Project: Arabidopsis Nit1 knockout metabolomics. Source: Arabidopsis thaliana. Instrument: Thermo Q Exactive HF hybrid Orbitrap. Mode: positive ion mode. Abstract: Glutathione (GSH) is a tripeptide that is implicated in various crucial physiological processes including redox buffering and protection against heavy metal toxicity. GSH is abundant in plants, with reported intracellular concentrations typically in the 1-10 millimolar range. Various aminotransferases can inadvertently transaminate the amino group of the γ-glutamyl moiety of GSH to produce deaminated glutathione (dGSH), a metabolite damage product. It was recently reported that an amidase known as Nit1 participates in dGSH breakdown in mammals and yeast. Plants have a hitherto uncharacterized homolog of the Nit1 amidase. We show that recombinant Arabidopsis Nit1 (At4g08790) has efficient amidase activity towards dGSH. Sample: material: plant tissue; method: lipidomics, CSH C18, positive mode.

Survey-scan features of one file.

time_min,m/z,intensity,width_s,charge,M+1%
1.19,399.2511,1.2e6,3,1,22
1.21,409.2741,2.9e6,4,1,25
1.21,317.1153,8.0e5,3,1,18
1.21,366.2643,7.7e5,3,1,21
1.22,674.4405,1.7e6,3,1,37
1.23,247.2271,5.4e6,3,1,14
1.23,264.2537,2.5e6,3,1,15
1.23,292.2849,1.4e6,3,1,17
1.23,308.2798,1.3e6,3,1,15
1.23,269.2091,6.5e5,2,-,-
1.24,291.2534,7.5e5,3,1,18
1.25,510.2572,1.3e6,3,1,19
1.25,418.3531,3.8e6,3,1,27
1.25,488.2753,2.8e6,3,1,25
1.25,390.3218,2.2e6,4,1,22
1.25,355.2847,1.9e6,4,1,20
1.25,373.2952,1.7e6,4,1,22
1.25,815.4564,5.0e5,3,1,43
1.28,471.3798,7.6e5,3,1,29
1.31,1045.3280,3.7e6,4,1,20
1.31,1045.0773,2.8e6,4,2,124
1.31,1044.8267,1.3e6,4,-,-
1.31,485.2903,1.1e6,3,1,29
1.32,1045.8289,2.3e6,4,1,6
1.32,502.3169,1.8e6,3,1,33
1.32,530.3483,1.3e6,3,1,36
1.33,260.2377,6.1e5,2,1,22
1.33,1048.8317,5.2e5,5,2,85
1.35,141.0006,3.1e6,29,-,-
1.35,214.0994,7.6e5,4,-,-
1.35,233.1124,5.3e5,14,-,-
1.35,259.1477,5.1e5,16,-,-
1.37,471.3800,5.3e5,3,1,28
1.38,496.3404,5.0e6,3,1,26
1.38,518.3224,5.3e5,3,1,24
1.40,163.1330,1.4e6,31,-,-
1.40,409.2742,1.2e6,4,1,31
1.40,214.1021,1.0e6,78,-,-
1.40,522.3561,5.4e5,3,1,29
1.41,395.2773,3.3e6,3,1,24
1.41,390.3219,1.4e6,3,1,27
1.41,418.3532,1.4e6,3,1,27
1.41,454.2933,8.3e5,3,1,25
1.41,355.2847,6.0e5,3,1,28
1.41,373.2953,5.6e5,3,1,23
1.42,149.0235,3.7e6,4,-,-
1.45,297.2429,5.7e5,8,1,22
1.46,332.3315,3.5e6,3,1,26
1.47,149.0235,3.5e6,2,-,-
1.47,615.2460,7.8e5,3,1,45
1.48,367.2636,3.3e6,3,1,26
1.48,305.2479,9.4e5,7,1,22
1.48,349.2529,8.6e5,3,-,-
1.48,278.2483,5.2e5,3,1,20
1.49,300.2901,6.2e5,3,1,20
1.51,163.1330,1.3e6,10,-,-
1.52,375.3221,1.5e6,3,1,21
1.52,228.2325,1.4e6,2,1,15
1.52,149.0236,3.7e6,4,-,-
1.52,825.4771,8.9e5,2,1,51
1.52,403.2331,7.9e5,2,1,18
1.52,522.3563,7.3e5,3,1,27
1.52,820.5219,7.3e5,3,1,50
1.52,448.2911,7.0e5,2,1,25
1.52,425.2150,5.6e5,2,1,17
1.52,619.4356,5.4e5,3,1,42
1.55,293.2478,1.2e6,3,1,18
1.55,801.4771,5.4e5,3,1,47
1.56,510.3561,3.5e6,3,1,31
1.57,676.4561,2.5e6,3,1,45
1.57,590.4271,5.6e5,3,1,32
1.58,149.0236,4.5e6,3,-,-
1.58,370.2956,1.0e6,3,1,25
1.58,458.3482,7.5e5,3,1,28
1.58,546.4009,6.5e5,4,1,38
1.59,375.2511,2.0e6,2,1,23
1.59,583.4155,1.9e6,5,1,44
1.59,242.2845,1.6e6,3,1,18
1.59,414.3218,9.0e5,2,1,26
1.59,299.2584,8.7e5,4,1,20
1.59,502.3743,7.8e5,3,1,32
1.59,344.3163,5.2e5,3,-,-
1.59,799.4612,5.0e5,3,1,51
1.61,784.4771,7.9e5,3,1,38
1.62,375.3221,2.8e6,2,1,23
1.62,702.4718,1.9e6,5,1,43
1.62,172.1334,1.2e6,3,1,10
1.62,352.2462,7.5e5,3,1,23
1.62,188.1283,6.2e5,2,-,-
1.63,671.2727,6.4e5,3,1,63
1.66,256.3001,5.9e5,3,1,20
1.66,450.3431,5.6e5,7,1,32
1.66,314.2694,5.3e5,3,1,21
1.66,375.2683,2.0e6,3,1,34
1.66,427.2671,1.4e6,7,1,27
1.66,422.3116,8.7e5,10,1,26
1.67,393.2794,3.8e6,3,1,31
1.67,532.4005,1.5e6,3,1,41
1.67,560.4321,1.3e6,3,1,38
1.67,497.3633,9.1e5,3,1,37
1.68,353.2691,1.7e6,3,1,22
1.68,398.3271,9.0e5,2,1,24
1.68,391.2251,7.6e5,3,1,24
1.68,305.2480,5.8e5,3,1,21
1.69,149.0236,4.1e6,6,-,-
1.69,370.2957,3.2e6,3,1,25
1.69,163.1331,1.4e6,20,-,-
1.70,692.4509,7.3e5,3,1,39
1.70,682.4070,5.2e5,3,1,26
1.70,660.4247,2.0e6,3,1,40
1.72,590.2972,7.7e5,3,1,30
1.72,127.5864,7.1e5,3,-,-
1.72,600.3265,6.3e5,3,1,28
1.72,548.3121,5.4e5,2,-,-
1.73,530.3488,1.0e6,2,1,37
1.73,485.2905,5.0e5,3,1,41
1.75,174.1280,4.3e6,3,1,13
1.75,324.2901,8.2e5,3,1,23
1.75,325.2353,5.0e5,2,1,20
1.77,141.0006,2.9e6,43,1,7
1.79,149.0236,4.3e6,4,-,-
1.79,786.4929,8.6e5,3,1,48
1.80,674.4405,5.6e5,6,1,36
1.81,427.2672,8.7e5,3,-,-
1.81,422.3118,5.9e5,3,1,20
1.82,149.0236,4.3e6,2,-,-
1.85,812.5086,9.8e5,4,1,55
1.85,375.2687,5.0e5,7,1,35
1.86,214.0995,6.9e5,8,-,-
1.88,507.2723,5.1e6,3,1,33
1.88,380.3374,5.8e5,3,1,16
1.88,275.2586,5.5e5,3,-,-
1.88,336.3114,5.5e5,3,1,10
1.89,523.2465,1.2e6,3,1,32
1.89,529.3280,1.0e6,3,-,-
1.89,337.2014,8.6e5,3,1,27
1.89,572.3957,8.0e5,3,1,55
1.89,666.4353,6.8e5,3,1,27
1.91,280.2639,5.7e5,3,1,23
1.92,149.0236,5.2e6,6,-,-
1.93,797.4462,5.6e5,3,1,49
1.94,770.4616,1.2e6,3,1,43
1.95,149.0236,4.3e6,3,-,-
1.95,579.3665,1.4e6,3,1,37
1.95,602.4444,1.2e6,2,1,40
1.95,574.4113,1.1e6,3,1,37
1.96,325.2741,1.3e6,3,1,21
1.96,370.3321,7.1e5,3,1,23
1.99,507.2725,2.0e6,3,-,-
1.99,485.2905,1.9e6,3,1,36
2.00,285.2217,5.7e5,7,1,27
2.01,786.4930,9.2e5,3,1,50
2.02,617.4209,1.5e6,16,1,48
2.02,639.4048,6.1e5,10,1,43
2.02,439.3577,7.1e5,3,1,30
2.03,377.2666,1.1e6,3,1,21
2.05,259.2060,2.5e6,3,1,19
2.06,704.4874,3.4e6,5,1,35
2.07,502.3169,7.7e5,3,1,29
2.08,530.3485,1.5e6,3,1,32
2.08,485.2903,7.6e5,4,1,30
2.10,537.3560,8.1e5,3,1,33
2.10,479.3528,7.4e5,3,1,34
2.10,300.2901,5.2e5,3,1,23
2.11,623.4080,3.5e6,7,1,44
2.11,524.3720,1.5e6,3,1,26
2.11,255.2321,8.2e5,2,1,15
2.12,339.3051,5.5e5,3,1,23
2.13,646.4844,5.9e5,4,1,48
2.13,357.3157,5.6e5,3,1,27
2.13,309.3269,5.2e5,3,1,23
2.14,360.3629,8.5e5,3,1,30
2.15,372.3112,2.5e6,3,1,24
2.15,355.2847,1.1e6,3,1,23
2.16,706.4040,7.0e5,3,1,42
2.16,400.3426,6.2e5,3,1,21
2.16,131.1626,5.2e5,57,-,-
2.17,662.4402,5.1e6,3,1,39
2.17,684.4222,1.4e6,3,1,38
2.18,600.4177,4.8e6,4,-,-
2.18,565.4048,3.5e6,3,1,42
2.18,181.1225,1.6e6,4,1,14
2.20,507.2724,1.4e6,3,1,35
2.20,485.2904,1.5e6,3,1,35
2.20,317.1792,1.0e6,3,1,16
2.21,323.1962,8.3e5,3,1,19
2.21,801.4771,8.2e5,5,1,45
2.21,385.1667,7.1e5,4,1,22
2.21,442.2782,7.0e5,2,1,21
2.21,530.3486,6.7e5,3,1,33
2.22,720.4824,1.3e6,3,1,35
2.22,650.4402,6.8e5,5,1,43
2.24,581.3997,8.3e5,3,1,39
2.27,623.4081,3.5e6,3,1,41
2.27,646.4845,8.8e5,3,1,39
2.27,482.4060,6.0e5,2,1,24
2.27,260.2378,8.0e5,3,1,22
2.29,565.4050,4.4e6,3,1,47
2.29,181.1225,2.3e6,3,1,13
2.29,801.4773,1.4e6,3,1,52
